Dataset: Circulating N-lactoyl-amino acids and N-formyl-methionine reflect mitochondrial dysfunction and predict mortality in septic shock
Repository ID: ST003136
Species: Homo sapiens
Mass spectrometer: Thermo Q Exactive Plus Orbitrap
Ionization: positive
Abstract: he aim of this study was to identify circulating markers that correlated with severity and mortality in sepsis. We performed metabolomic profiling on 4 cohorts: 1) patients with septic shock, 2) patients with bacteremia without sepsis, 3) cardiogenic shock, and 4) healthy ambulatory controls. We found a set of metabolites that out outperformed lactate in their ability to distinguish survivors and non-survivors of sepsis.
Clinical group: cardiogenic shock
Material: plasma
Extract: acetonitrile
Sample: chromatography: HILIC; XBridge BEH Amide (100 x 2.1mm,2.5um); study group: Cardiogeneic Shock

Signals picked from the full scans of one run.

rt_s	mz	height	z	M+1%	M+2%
379	719.054	2.9e5	-	-	-
379	189.087	2.3e5	-	-	-
379	343.123	2.2e5	-	-	-
379	187.071	2.0e5	-	-	-
379	396.987	1.6e5	-	-	-
379	133.061	1.5e5	-	-	-
379	261.108	1.5e5	-	-	-
379	391.284	1.4e5	-	-	-
379	126.103	1.3e5	-	-	-
379	271.090	1.3e5	-	-	-
379	190.119	1.3e5	-	-	-
379	318.130	1.2e5	-	-	-
379	229.050	1.1e5	-	-	-
379	263.056	9.7e4	-	-	-
379	367.991	9.5e4	-	-	-
379	259.061	8.6e4	-	-	-
379	85.028	6.0e4	-	-	-
380	171.090	1.8e5	-	-	-
380	203.103	1.6e5	-	-	-
380	214.059	1.5e5	-	-	-
380	217.155	1.3e5	-	-	-
380	90.055	1.0e5	-	-	-
380	320.181	9.2e4	-	-	-
380	288.087	8.8e4	-	-	-
380	261.145	6.4e4	-	-	-
380	82.052	6.2e4	-	-	-
380	227.100	5.3e4	-	-	-
380	227.139	5.3e4	-	-	-
382	376.142	8.2e5	-	-	-
382	144.985	2.0e5	-	-	-
382	185.032	1.7e5	-	-	-
382	206.114	1.5e5	-	-	-
382	157.074	1.5e5	-	-	-
382	288.119	1.4e5	-	-	-
382	95.060	1.3e5	-	-	-
382	395.117	1.1e5	-	-	-
382	255.145	1.1e5	-	-	-
382	264.090	8.5e4	-	-	-
382	143.154	7.6e4	-	-	-
382	375.139	7.2e4	-	-	-
382	249.119	6.9e4	-	-	-
382	386.124	6.7e4	-	-	-
382	501.199	6.1e4	-	-	-
382	93.045	5.6e4	-	-	-
383	146.118	5.1e5	-	-	-
383	359.124	1.9e5	-	-	-
383	229.155	1.8e5	-	-	-
383	78.956	1.6e5	-	-	-
383	430.161	1.1e5	-	-	-
383	161.137	1.0e5	-	-	-
383	464.883	6.6e4	-	-	-
384	274.910	7.5e5	-	-	-
384	318.900	3.1e5	-	-	-
384	340.882	2.8e5	-	-	-
384	76.076	2.1e5	-	-	-
384	446.846	1.3e5	-	-	-
384	380.874	1.2e5	-	-	-
384	422.885	9.5e4	-	-	-
384	424.864	8.9e4	-	-	-
384	380.900	8.6e4	-	-	-
384	170.099	7.7e4	-	-	-
384	156.082	7.1e4	-	-	-
384	486.865	6.9e4	-	-	-
384	246.080	6.4e4	-	-	-
384	552.810	6.0e4	-	-	-
384	462.877	5.9e4	-	-	-
385	171.169	1.2e6	1	8	-
385	124.087	7.4e5	-	-	-
385	129.139	5.5e5	1	9	-
385	257.074	3.0e5	-	-	-
385	402.882	1.6e5	-	-	-
385	279.056	1.3e5	-	-	-
385	349.172	1.2e5	-	-	-
385	266.124	1.1e5	-	-	-
385	153.159	1.1e5	-	-	-
385	250.892	1.1e5	-	-	-
385	301.038	6.7e4	-	-	-
385	279.044	6.0e4	-	-	-
386	191.066	3.8e5	-	-	-
386	349.110	2.8e5	-	-	-
386	194.033	2.0e5	-	-	-
386	245.113	1.8e5	-	-	-
386	441.187	1.7e5	-	-	-
386	213.048	1.3e5	-	-	-
386	399.127	1.2e5	-	-	-
386	232.129	1.2e5	-	-	-
386	257.062	1.2e5	-	-	-
386	208.048	8.7e4	-	-	-
386	243.079	8.3e4	-	-	-
386	184.920	7.7e4	-	-	-
386	276.191	6.8e4	-	-	-
388	337.153	1.5e5	-	-	-
388	108.056	1.1e5	-	-	-
388	89.042	5.5e4	-	-	-
389	368.002	1.4e5	-	-	-
389	342.016	6.0e4	-	-	-
390	365.203	5.9e5	1	15	-
390	346.020	5.1e5	1	12	-
390	371.223	3.9e5	-	-	-
390	320.035	2.9e5	1	11	-
390	298.101	2.2e5	-	-	-
390	145.097	1.9e5	-	-	-
390	478.980	8.8e4	-	-	-
390	271.104	5.5e4	-	-	-
391	298.053	1.3e6	1	11	10
391	132.077	9.5e5	1	5	-
391	144.102	7.2e5	-	-	-
391	364.171	6.9e5	-	-	-
391	114.066	4.8e5	-	-	-
391	102.055	3.8e5	-	-	-
391	462.176	2.9e5	1	21	-
391	286.104	2.5e5	-	-	-
391	371.187	2.2e5	-	-	-
391	125.071	2.0e5	-	-	-
391	100.112	1.8e5	-	-	-
391	135.096	1.6e5	-	-	-
391	204.123	1.4e5	-	-	-
391	166.916	1.2e5	-	-	-
391	123.055	1.1e5	-	-	-
391	311.124	1.0e5	-	-	-
391	330.154	8.6e4	-	-	-
391	285.120	8.5e4	-	-	-
391	134.118	7.5e4	-	-	-
391	153.066	6.9e4	-	-	-
391	576.947	6.7e4	-	-	-
391	115.050	6.1e4	-	-	-
391	175.108	5.4e4	-	-	-
392	205.118	1.4e6	1	10	-
392	191.103	1.3e6	1	8	-
392	132.066	9.9e5	-	-	-
392	382.837	9.9e5	-	-	-
392	84.044	9.7e5	1	5	-
392	137.983	7.9e5	-	-	-
392	284.870	6.7e5	-	-	-
392	183.965	5.7e5	-	-	-
392	114.091	4.7e5	-	-	-
392	171.076	4.5e5	1	10	-
392	88.076	4.3e5	1	5	-
392	161.128	4.2e5	-	-	-
392	133.028	4.1e5	-	-	-
392	502.786	4.0e5	-	-	-
392	75.055	4.0e5	-	-	-
392	404.819	3.8e5	-	-	-
392	257.932	3.7e5	-	-	-
392	148.060	3.6e5	-	-	-
392	240.906	3.4e5	-	-	-
392	157.061	3.4e5	1	8	-
392	435.016	3.3e5	1	22	-
392	144.982	3.2e5	-	-	-
392	144.934	2.9e5	-	-	-
392	264.884	2.7e5	-	-	-
392	194.118	2.3e5	1	15	-
392	413.034	2.1e5	-	-	-
392	189.087	2.1e5	-	-	-
392	238.092	2.1e5	-	-	-
392	106.050	2.0e5	-	-	-
392	524.768	2.0e5	-	-	-
392	158.913	2.0e5	-	-	-
392	456.998	2.0e5	1	28	-
392	332.145	2.0e5	-	-	-
392	205.082	2.0e5	-	-	-
392	278.862	1.9e5	-	-	-
392	109.060	1.9e5	-	-	-
392	114.055	1.8e5	-	-	-
392	217.082	1.7e5	-	-	-
392	152.071	1.6e5	-	-	-
392	86.060	1.5e5	-	-	-
392	176.067	1.3e5	-	-	-
392	263.124	1.3e5	-	-	-
392	337.142	1.3e5	-	-	-
392	88.039	1.3e5	-	-	-
392	134.045	1.2e5	-	-	-
392	363.223	1.2e5	-	-	-
392	192.050	1.1e5	-	-	-
392	175.083	1.1e5	-	-	-
392	375.187	9.9e4	-	-	-
392	258.110	9.8e4	-	-	-
392	274.093	9.5e4	-	-	-
392	149.056	8.5e4	-	-	-
392	214.032	7.4e4	-	-	-
392	231.088	7.3e4	-	-	-
392	89.035	7.1e4	-	-	-
392	136.062	7.1e4	-	-	-
392	137.071	6.9e4	-	-	-
392	122.071	6.8e4	-	-	-
392	194.102	6.8e4	-	-	-
392	300.844	6.8e4	-	-	-
392	101.035	6.1e4	-	-	-
392	250.988	6.0e4	-	-	-
392	154.061	5.8e4	-	-	-
392	243.134	5.5e4	-	-	-
392	348.070	5.5e4	-	-	-
392	279.159	5.3e4	-	-	-
392	146.081	5.3e4	-	-	-
394	317.056	2.8e5	-	-	-
394	297.108	2.8e5	-	-	-
394	231.098	1.8e5	-	-	-
394	262.176	1.7e5	-	-	-
394	180.894	1.7e5	-	-	-
394	70.065	1.5e5	-	-	-
